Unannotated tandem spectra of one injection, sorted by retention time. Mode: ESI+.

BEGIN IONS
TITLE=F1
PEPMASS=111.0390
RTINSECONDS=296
88.024 100
97.028 93
97.048 77
103.950 20
109.067 30
END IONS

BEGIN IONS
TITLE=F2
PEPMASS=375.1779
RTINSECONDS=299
95.093 49
119.088 53
153.089 28
181.121 36
183.144 32
197.135 33
209.144 45
211.139 27
215.013 31
239.146 35
245.088 35
245.132 34
249.107 30
268.083 32
272.994 28
303.189 36
316.736 40
330.898 40
341.192 39
358.308 27
373.242 33
375.177 100
END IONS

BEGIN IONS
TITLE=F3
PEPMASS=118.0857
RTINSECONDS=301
77.130 20
118.088 100
END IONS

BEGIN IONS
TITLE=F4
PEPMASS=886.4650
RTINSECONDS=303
171.102 29
217.104 25
255.091 40
261.126 23
315.079 23
379.233 26
393.199 26
433.238 30
453.166 24
459.161 24
551.384 43
557.173 26
563.276 23
607.474 100
623.860 38
647.794 32
655.315 26
696.905 40
725.120 24
844.016 31
869.418 23
874.297 33
END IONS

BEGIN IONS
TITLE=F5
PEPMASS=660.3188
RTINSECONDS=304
79.053 34
92.034 33
138.057 35
149.060 100
150.064 35
155.070 47
167.111 36
213.111 35
221.086 33
224.102 34
243.119 35
305.155 32
366.166 61
427.203 48
433.210 92
434.207 48
440.897 42
441.227 35
555.237 38
591.346 32
643.299 44
660.316 72
END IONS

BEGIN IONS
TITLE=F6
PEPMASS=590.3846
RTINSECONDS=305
93.071 47
177.085 48
196.087 45
227.121 47
234.082 42
237.161 54
245.146 100
271.059 51
333.173 48
365.238 44
367.262 59
373.176 47
389.240 50
392.222 44
397.218 46
405.254 42
443.238 45
452.054 58
483.299 43
486.306 47
553.398 68
588.362 42
END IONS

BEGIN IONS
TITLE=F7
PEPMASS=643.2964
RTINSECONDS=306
111.048 37
132.982 49
141.096 36
149.066 99
150.064 43
155.074 36
159.963 46
168.107 46
173.082 69
174.090 36
211.095 36
212.096 82
279.104 40
339.216 42
365.158 37
393.223 36
433.203 100
454.195 36
466.994 39
478.226 52
581.259 39
641.360 57
END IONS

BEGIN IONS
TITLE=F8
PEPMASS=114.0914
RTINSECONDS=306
103.527 41
114.092 100
END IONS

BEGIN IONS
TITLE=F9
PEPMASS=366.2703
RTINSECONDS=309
109.102 34
110.070 72
111.079 51
114.089 34
117.090 47
121.103 52
156.079 51
211.011 44
216.818 45
220.935 44
246.079 34
251.967 37
263.081 40
280.191 34
301.091 40
321.277 45
329.247 35
335.142 38
348.242 33
349.140 44
364.240 36
366.271 100
END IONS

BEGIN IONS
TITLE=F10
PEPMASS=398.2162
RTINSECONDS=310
105.036 73
120.856 24
141.054 22
149.059 81
150.069 17
153.128 23
189.146 20
207.040 25
215.091 16
215.127 100
245.116 14
259.002 20
259.155 49
260.161 20
270.202 13
315.097 20
324.256 16
340.286 20
379.146 17
381.185 20
381.222 15
398.217 14
END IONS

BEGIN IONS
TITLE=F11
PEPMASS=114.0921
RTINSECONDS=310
114.092 100
END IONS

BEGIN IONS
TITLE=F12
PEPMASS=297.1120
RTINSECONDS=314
93.105 11
99.081 42
109.100 33
119.095 29
133.067 46
142.932 22
162.102 33
180.800 11
209.107 24
219.124 32
225.109 26
234.977 22
249.194 35
252.187 19
261.101 25
274.134 21
278.148 31
279.163 26
279.228 60
280.161 19
295.184 23
297.108 100
END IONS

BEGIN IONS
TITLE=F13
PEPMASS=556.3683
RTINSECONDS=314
106.073 39
125.093 50
140.069 37
151.110 77
177.135 44
194.157 38
255.208 38
270.174 100
270.238 47
282.943 44
297.110 35
331.194 38
352.905 34
353.200 42
358.943 36
411.287 39
443.099 45
483.272 41
521.264 38
532.489 40
538.289 36
540.353 39
END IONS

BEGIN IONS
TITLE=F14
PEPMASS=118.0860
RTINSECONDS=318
117.963 27
118.004 11
118.086 100
118.114 5
END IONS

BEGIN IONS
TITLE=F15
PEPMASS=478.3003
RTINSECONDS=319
95.051 22
108.087 21
118.116 19
125.100 21
175.096 20
175.117 18
217.143 18
217.175 18
223.103 19
227.131 85
231.099 19
243.159 22
245.044 19
245.140 53
273.170 100
297.114 31
330.168 21
338.301 22
358.872 18
443.261 91
443.326 23
471.740 21
END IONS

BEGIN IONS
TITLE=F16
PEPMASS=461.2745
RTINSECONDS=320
97.063 28
123.085 47
139.042 31
159.119 37
175.109 28
179.109 31
188.125 27
189.114 52
217.144 33
227.126 100
239.128 35
245.143 38
253.196 33
267.172 31
274.164 32
323.229 28
333.107 28
396.699 31
404.862 29
443.270 71
445.258 38
461.281 37
END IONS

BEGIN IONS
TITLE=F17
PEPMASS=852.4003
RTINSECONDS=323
130.080 13
245.935 13
277.953 13
320.928 12
331.212 13
374.194 12
393.312 28
423.237 12
436.264 14
437.194 100
437.273 12
438.192 31
439.199 23
439.321 11
454.301 17
527.173 16
529.352 11
541.264 12
675.976 13
676.017 14
807.989 11
850.031 14
END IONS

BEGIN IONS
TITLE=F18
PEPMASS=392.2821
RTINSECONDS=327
132.067 17
143.089 18
146.975 18
148.119 19
153.092 25
159.071 20
163.085 21
163.145 20
175.109 22
185.153 24
189.096 20
201.147 21
231.132 21
277.164 19
311.272 17
325.123 19
331.216 19
344.892 23
374.694 19
378.207 17
390.161 29
392.279 100
END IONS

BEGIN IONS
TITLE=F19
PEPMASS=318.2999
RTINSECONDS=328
97.095 55
113.093 56
155.115 66
156.104 54
165.148 45
179.184 42
221.222 58
231.211 45
249.216 52
252.270 50
259.158 61
263.200 61
267.232 53
272.298 45
277.052 44
278.148 50
281.243 100
282.282 68
300.298 41
301.202 41
301.322 52
302.206 50
END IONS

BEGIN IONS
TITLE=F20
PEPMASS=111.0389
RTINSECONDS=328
76.950 52
97.028 100
99.012 97
END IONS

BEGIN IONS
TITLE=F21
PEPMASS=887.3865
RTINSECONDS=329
112.087 24
141.108 24
149.098 20
209.116 26
240.084 28
243.137 26
325.112 25
386.096 21
425.260 21
451.297 20
453.081 21
467.256 33
541.329 25
559.066 21
568.374 20
695.394 27
719.371 27
816.545 24
883.446 37
884.372 25
884.439 30
887.385 100
END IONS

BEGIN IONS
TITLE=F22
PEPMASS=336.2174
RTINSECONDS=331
109.062 51
136.964 95
184.043 76
219.036 100
225.115 80
278.184 49
282.251 93
299.255 67
300.105 33
319.229 98
END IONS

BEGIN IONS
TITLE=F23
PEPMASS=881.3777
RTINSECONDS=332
117.937 14
133.092 18
137.094 14
147.078 16
163.004 13
182.120 15
189.096 20
260.164 12
301.101 16
344.346 14
365.127 15
390.173 13
529.004 15
537.289 12
551.150 14
588.371 14
650.308 12
708.466 15
815.147 14
867.128 17
879.525 13
881.371 100
END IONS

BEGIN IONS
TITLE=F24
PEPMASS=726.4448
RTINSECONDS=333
95.091 47
109.098 39
149.059 43
151.117 52
202.126 43
237.158 38
259.171 45
291.042 41
301.046 51
337.108 100
343.111 36
375.167 38
411.250 37
414.890 36
425.247 45
541.166 40
560.825 39
662.432 39
670.103 38
687.396 48
723.476 41
724.493 61
END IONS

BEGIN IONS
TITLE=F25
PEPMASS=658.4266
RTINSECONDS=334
111.119 47
146.096 65
148.117 48
149.059 87
171.110 48
255.170 50
276.205 54
277.224 57
278.289 48
291.283 56
306.269 55
309.298 55
321.160 70
340.109 59
341.141 100
344.317 61
344.357 63
345.316 49
373.126 61
605.457 60
611.302 56
637.414 49
END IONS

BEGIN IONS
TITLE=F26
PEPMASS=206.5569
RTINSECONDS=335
105.035 100
106.036 33
160.051 24
160.991 26
164.969 26
179.002 25
186.036 19
195.051 65
195.940 5
197.006 46
204.050 29
END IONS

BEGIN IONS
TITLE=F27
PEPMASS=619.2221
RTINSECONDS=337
188.108 43
225.130 48
239.167 41
239.197 74
251.040 41
267.871 39
295.218 39
307.179 44
316.191 55
319.152 64
321.157 43
332.034 38
337.103 100
337.176 51
338.118 39
339.161 45
342.188 39
343.123 37
371.139 41
373.141 69
446.231 46
489.019 37
END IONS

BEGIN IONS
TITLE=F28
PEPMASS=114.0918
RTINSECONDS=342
94.044 47
102.518 44
114.089 100
END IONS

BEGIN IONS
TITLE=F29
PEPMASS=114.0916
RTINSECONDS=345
114.092 100
114.372 11
END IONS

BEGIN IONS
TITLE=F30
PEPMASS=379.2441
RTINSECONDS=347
82.025 43
97.065 37
98.018 37
134.094 33
149.067 58
169.085 40
199.007 54
212.209 48
227.010 33
250.178 37
267.165 38
283.228 69
284.216 53
289.173 46
292.298 47
317.908 50
344.225 34
359.170 35
363.182 100
364.183 61
377.198 36
377.236 36
END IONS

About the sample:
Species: Homo sapiens
MS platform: maXis
Clinical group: healthy
Treatment: common beauty products applied
Method: C18 positive ESI, maXis Q-TOF
Material: skin swab, Face
Time: week 5.5
Study: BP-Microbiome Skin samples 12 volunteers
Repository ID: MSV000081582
